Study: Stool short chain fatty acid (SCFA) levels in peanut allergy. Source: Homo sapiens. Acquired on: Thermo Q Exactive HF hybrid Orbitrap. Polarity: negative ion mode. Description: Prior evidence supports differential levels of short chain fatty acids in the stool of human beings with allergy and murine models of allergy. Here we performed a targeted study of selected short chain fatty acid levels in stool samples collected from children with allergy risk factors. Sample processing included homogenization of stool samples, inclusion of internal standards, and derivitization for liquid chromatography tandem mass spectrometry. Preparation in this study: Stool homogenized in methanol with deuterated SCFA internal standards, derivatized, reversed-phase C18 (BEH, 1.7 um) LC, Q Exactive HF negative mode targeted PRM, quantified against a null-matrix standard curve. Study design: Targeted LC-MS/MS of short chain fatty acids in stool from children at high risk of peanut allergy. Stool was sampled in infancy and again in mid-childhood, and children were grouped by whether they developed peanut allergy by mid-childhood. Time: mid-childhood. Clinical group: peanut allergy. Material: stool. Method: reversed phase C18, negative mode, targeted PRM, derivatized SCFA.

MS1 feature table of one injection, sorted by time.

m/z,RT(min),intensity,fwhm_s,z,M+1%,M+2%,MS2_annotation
353.1030,9.51,3.1e4,4,-,-,-,
239.1222,9.52,1.1e8,4,1,11,-,
275.0993,9.52,1.1e7,4,1,12,32,
302.1181,9.52,2.3e6,5,1,11,1,
479.2526,9.52,1.8e6,3,1,23,4,
285.1280,9.52,1.5e6,4,1,14,-,
240.1197,9.52,1.1e6,4,1,10,8,
307.1100,9.52,6.3e5,4,1,11,-,
452.0324,9.52,2.8e5,4,1,14,-,
384.0451,9.52,2.1e5,4,1,19,-,
337.0995,9.52,2.1e5,4,1,12,-,
357.0584,9.52,1.3e5,4,-,-,-,
276.0964,9.52,1.3e5,3,-,-,-,
206.9720,9.52,1.0e5,81,-,-,-,
336.0132,9.52,9.9e4,6,-,-,-,
337.0903,9.52,8.2e4,4,-,-,-,
329.1543,9.52,7.5e4,3,-,-,-,
337.0212,9.52,4.8e4,4,-,-,-,
425.1612,9.52,4.8e4,5,-,-,-,
278.0931,9.52,4.4e4,4,-,-,-,
303.1155,9.52,4.2e4,4,-,-,-,
196.1163,9.52,3.7e4,3,-,-,-,
339.0476,9.52,3.4e4,3,-,-,-,
409.0352,9.52,3.4e4,4,-,-,-,
238.1165,9.53,5.1e5,3,-,-,-,
353.1154,9.53,1.2e5,5,1,21,-,
338.0110,9.53,6.9e4,6,-,-,-,
363.9876,9.53,6.4e4,5,-,-,-,
274.0930,9.53,5.4e4,4,-,-,-,
376.0131,9.53,3.6e4,4,-,-,-,
440.8885,9.53,3.3e4,10,-,-,-,
365.9842,9.54,4.5e4,5,-,-,-,
299.1319,9.54,4.0e4,3,-,-,-,
442.0037,9.54,3.3e4,5,-,-,-,
236.1038,9.54,1.4e6,4,1,12,-,
272.0805,9.54,1.6e5,3,1,15,31,
299.0994,9.56,3.8e4,4,-,-,-,
329.2329,9.56,3.6e4,3,-,-,-,
311.1320,9.57,2.1e5,8,-,-,-,
379.1194,9.57,3.2e4,7,-,-,-,
312.1354,9.58,5.4e4,4,-,-,-,
256.0723,9.59,4.2e4,3,-,-,-,
241.1440,9.61,1.1e5,9,-,-,-,
341.1424,9.61,8.0e4,10,1,16,-,
250.9264,9.63,5.2e4,4,-,-,-,
239.1280,9.65,3.4e4,6,-,-,-,
437.2752,9.66,7.1e4,13,-,-,-,
318.0919,9.69,3.9e4,3,-,-,-,
440.1320,9.70,3.7e4,3,1,27,-,
299.1596,9.71,3.9e4,7,-,-,-,
343.1581,9.75,1.2e5,4,1,17,-,
192.0406,9.75,9.8e4,3,1,10,-,
222.0514,9.78,5.3e4,3,1,11,-,
299.1595,9.79,4.5e4,4,-,-,-,
299.1594,9.81,3.8e4,2,-,-,-,
171.9797,9.83,2.0e5,3,1,6,32,
270.0882,9.87,8.8e5,3,1,16,1,
327.1632,9.87,4.4e5,14,1,19,5,
395.1506,9.87,5.1e4,7,1,20,-,
333.0838,9.88,1.1e5,4,-,-,-,
306.0648,9.88,7.9e4,3,-,-,-,
371.1530,9.90,1.7e5,9,1,21,-,
251.1260,9.97,5.0e4,3,1,18,-,
229.1440,9.98,2.4e5,4,1,15,-,
329.1754,9.98,6.6e4,3,1,21,-,
345.1551,9.98,3.3e4,5,-,-,-,
297.2445,10.01,3.3e4,19,1,17,-,
188.9506,10.03,3.4e4,11,-,-,-,
443.0953,10.08,5.0e4,3,1,21,-,
305.1180,10.09,6.1e4,3,1,23,-,
351.1234,10.09,4.7e4,2,1,21,-,
200.0224,10.10,4.1e5,3,1,9,34,
164.0454,10.11,2.6e6,4,1,7,1,
355.1581,10.11,2.6e5,5,1,20,-,
210.0513,10.11,2.4e5,4,1,9,-,
340.8232,10.11,3.1e4,5,-,-,-,
343.1216,10.11,4.0e4,5,1,19,-,
361.9543,10.12,4.3e4,3,-,-,-,
264.0558,10.12,2.2e5,3,1,11,4,
379.0792,10.13,8.2e4,3,1,18,-,
471.0723,10.13,5.3e4,3,-,-,-,
325.1654,10.15,2.2e5,4,1,17,-,
333.1350,10.20,3.8e4,16,-,-,-,
265.1476,10.22,3.5e5,18,1,14,5,
206.0564,10.22,1.1e5,3,1,9,-,
255.1056,10.22,3.8e4,5,-,-,-,
297.0615,10.22,3.5e4,6,-,-,-,
325.1112,10.22,4.5e4,5,1,17,-,
297.2427,10.24,3.8e4,3,-,-,-,
313.1476,10.25,5.3e5,5,1,14,5,
381.1350,10.25,5.8e4,4,1,20,-,
216.9651,10.27,1.5e6,3,1,6,32,
297.0607,10.27,4.0e4,10,1,17,-,
365.1399,10.29,5.6e5,54,-,-,-,C17H26NaO5S-
299.1595,10.29,6.4e4,32,-,-,-,
297.2439,10.29,4.0e4,4,-,-,-,
433.1274,10.30,1.3e5,53,1,23,-,
366.1434,10.30,1.0e5,52,-,-,-,
355.1113,10.30,9.2e4,53,-,-,-,
427.1104,10.30,5.9e4,49,-,-,-,
